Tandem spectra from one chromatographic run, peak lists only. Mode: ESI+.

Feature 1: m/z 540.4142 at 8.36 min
productMz = [102.101, 123.125, 283.267, 284.269, 340.324, 341.326, 366.335]
rel = [3.6, 6.2, 32.8, 5.6, 100.0, 27.6, 5.4]

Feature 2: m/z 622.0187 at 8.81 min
productMz = [289.948, 331.955, 393.968, 413.976, 415.974, 455.986, 475.995, 477.988, 540.003, 558.017]
rel = [13.6, 16.1, 22.8, 19.3, 12.8, 15.0, 17.3, 38.6, 100.0, 29.8]

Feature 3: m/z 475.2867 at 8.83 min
productMz = [251.051, 252.054, 253.057, 307.112, 308.115, 309.117, 363.173, 364.179, 419.228]
rel = [100.0, 10.5, 2.4, 100.0, 18.2, 3.4, 70.9, 13.6, 2.3]

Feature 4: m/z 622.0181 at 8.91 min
productMz = [290.929, 331.956, 393.972, 413.978, 415.973, 455.985, 475.993, 477.985, 540.007, 558.018]
rel = [24.3, 18.9, 30.3, 18.9, 17.1, 24.3, 30.4, 47.9, 100.0, 28.2]

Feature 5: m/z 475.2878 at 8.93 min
productMz = [251.051, 252.054, 269.068, 307.112, 308.112, 309.117, 363.174, 364.178]
rel = [100.0, 12.4, 3.0, 94.8, 16.1, 3.0, 71.1, 17.5]

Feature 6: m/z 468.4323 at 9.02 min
productMz = [102.101, 311.298, 312.301, 328.321, 329.322, 368.354, 369.358, 370.356, 412.385]
rel = [4.8, 57.0, 10.9, 14.1, 3.9, 100.0, 26.2, 4.0, 3.1]

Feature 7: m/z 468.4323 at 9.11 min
productMz = [102.100, 311.297, 312.301, 328.324, 329.324, 368.355, 369.359, 370.358, 394.373, 413.383]
rel = [3.7, 61.8, 14.2, 15.6, 3.2, 100.0, 29.9, 5.0, 2.5, 1.7]

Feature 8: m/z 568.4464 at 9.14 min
productMz = [102.100, 123.127, 311.297, 312.305, 328.321, 368.355, 369.360, 370.360, 394.370]
rel = [4.3, 4.7, 25.4, 5.1, 5.1, 100.0, 24.9, 2.3, 5.1]

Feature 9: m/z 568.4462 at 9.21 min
productMz = [102.100, 123.125, 311.297, 312.302, 328.324, 368.355, 369.357, 394.375, 568.454]
rel = [3.9, 4.4, 24.2, 5.3, 3.1, 100.0, 24.8, 3.8, 6.4]

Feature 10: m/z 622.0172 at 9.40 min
productMz = [331.956, 351.962, 393.972, 413.974, 415.972, 455.985, 475.993, 477.990, 540.008, 558.017]
rel = [24.5, 15.3, 25.8, 21.4, 22.7, 21.7, 22.5, 47.7, 100.0, 37.8]

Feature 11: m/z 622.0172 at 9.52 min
productMz = [289.946, 331.958, 393.973, 413.976, 415.970, 455.986, 475.994, 477.988, 540.007, 558.014]
rel = [14.7, 16.4, 27.4, 27.3, 18.9, 20.8, 18.0, 36.7, 100.0, 25.5]

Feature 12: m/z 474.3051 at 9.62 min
productMz = [250.066, 251.066, 306.129, 307.129, 362.189, 363.191, 364.201, 418.252, 419.258]
rel = [30.9, 4.4, 57.3, 7.8, 100.0, 22.7, 2.4, 9.4, 2.5]

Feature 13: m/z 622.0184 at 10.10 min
productMz = [331.956, 393.971, 413.974, 455.983, 475.992, 477.992, 540.007, 558.007, 619.096, 620.097]
rel = [17.1, 21.1, 11.3, 16.9, 24.3, 24.3, 83.7, 21.1, 100.0, 85.2]

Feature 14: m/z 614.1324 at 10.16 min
productMz = [223.068, 225.047, 267.003, 285.012, 286.012, 299.066, 355.071, 356.071, 357.070, 359.032]
rel = [46.8, 35.1, 26.6, 68.5, 16.5, 29.0, 100.0, 43.1, 27.1, 25.6]

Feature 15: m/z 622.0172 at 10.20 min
productMz = [331.958, 393.973, 413.981, 415.974, 455.988, 475.995, 477.988, 540.007, 558.018, 620.417]
rel = [19.8, 29.9, 14.3, 14.4, 16.9, 19.1, 37.3, 100.0, 23.6, 30.7]

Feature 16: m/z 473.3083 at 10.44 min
productMz = [173.042, 249.072, 250.078, 305.133, 306.137, 361.195, 362.196, 363.200, 417.254, 418.261]
rel = [1.7, 27.6, 4.1, 50.9, 9.3, 100.0, 19.3, 2.5, 9.9, 3.5]

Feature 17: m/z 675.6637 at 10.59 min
productMz = [135.125, 240.240, 268.267, 303.307, 304.310, 321.318, 322.321, 338.345, 339.348, 537.491]
rel = [5.1, 5.6, 5.2, 21.4, 5.7, 35.7, 10.2, 100.0, 21.0, 8.1]

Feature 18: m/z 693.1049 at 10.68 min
productMz = [223.065, 225.051, 234.153, 299.067, 402.981, 415.037, 416.035, 417.037, 419.000, 420.994]
rel = [61.2, 66.6, 100.0, 82.9, 89.5, 72.4, 63.2, 61.4, 61.2, 70.2]

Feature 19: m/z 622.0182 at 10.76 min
productMz = [287.951, 289.949, 331.959, 393.972, 413.980, 455.987, 475.996, 477.991, 540.004, 558.016]
rel = [12.6, 11.8, 16.8, 31.5, 15.1, 12.5, 18.5, 44.9, 100.0, 33.2]

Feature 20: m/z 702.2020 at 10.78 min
productMz = [223.069, 267.003, 281.055, 285.011, 299.065, 341.018, 355.071, 356.071, 357.069, 359.031]
rel = [50.9, 17.9, 22.4, 33.7, 47.8, 29.3, 100.0, 39.4, 20.4, 39.1]

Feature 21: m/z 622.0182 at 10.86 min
productMz = [289.946, 331.959, 393.972, 413.976, 415.973, 455.981, 475.994, 477.987, 540.007, 558.016]
rel = [12.6, 18.2, 31.5, 20.3, 12.2, 25.7, 29.2, 44.6, 100.0, 39.7]

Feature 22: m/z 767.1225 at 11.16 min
productMz = [223.070, 299.067, 355.071, 357.070, 400.988, 401.984, 402.982, 419.997, 420.996, 491.049]
rel = [71.1, 77.8, 69.5, 61.3, 71.4, 65.4, 100.0, 69.2, 68.2, 65.1]

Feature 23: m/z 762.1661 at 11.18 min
productMz = [223.068, 281.055, 299.064, 355.071, 400.985, 401.987, 415.037, 418.995, 475.002, 489.054]
rel = [65.9, 32.4, 82.3, 73.1, 100.0, 30.4, 50.3, 84.2, 47.5, 46.3]

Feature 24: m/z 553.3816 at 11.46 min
productMz = [263.203, 312.178, 313.185, 314.187, 315.182]
rel = [5.2, 2.6, 100.0, 11.7, 3.8]

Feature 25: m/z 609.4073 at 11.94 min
productMz = [369.209, 441.228, 479.265]
rel = [53.6, 100.0, 27.3]

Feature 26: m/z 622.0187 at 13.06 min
productMz = [269.939, 289.950, 351.961, 393.970, 413.977, 455.988, 475.993, 477.987, 540.006, 558.019]
rel = [20.2, 17.2, 17.3, 34.9, 24.1, 26.4, 31.8, 37.2, 100.0, 37.3]

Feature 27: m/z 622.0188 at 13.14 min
productMz = [331.961, 393.971, 413.971, 415.980, 475.987, 477.986, 540.006, 558.019]
rel = [25.7, 22.0, 20.9, 16.1, 17.2, 41.5, 100.0, 33.9]

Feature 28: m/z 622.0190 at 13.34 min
productMz = [289.947, 331.959, 393.970, 413.977, 415.969, 455.985, 475.995, 477.985, 540.004, 558.014]
rel = [13.2, 13.3, 27.9, 21.0, 16.2, 21.0, 17.3, 39.8, 100.0, 26.8]

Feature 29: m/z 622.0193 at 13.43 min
productMz = [331.957, 393.970, 413.979, 415.974, 455.988, 475.994, 477.987, 540.004, 558.018, 622.028]
rel = [3.7, 4.5, 3.3, 3.1, 3.0, 3.5, 6.8, 18.4, 5.7, 100.0]

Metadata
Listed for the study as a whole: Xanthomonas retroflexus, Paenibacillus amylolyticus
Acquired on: microTOF LC
Medium: 50% tryptic soy agar
Extract: pooled methanol, butanol and ethyl acetate
Time: 24 h
Title: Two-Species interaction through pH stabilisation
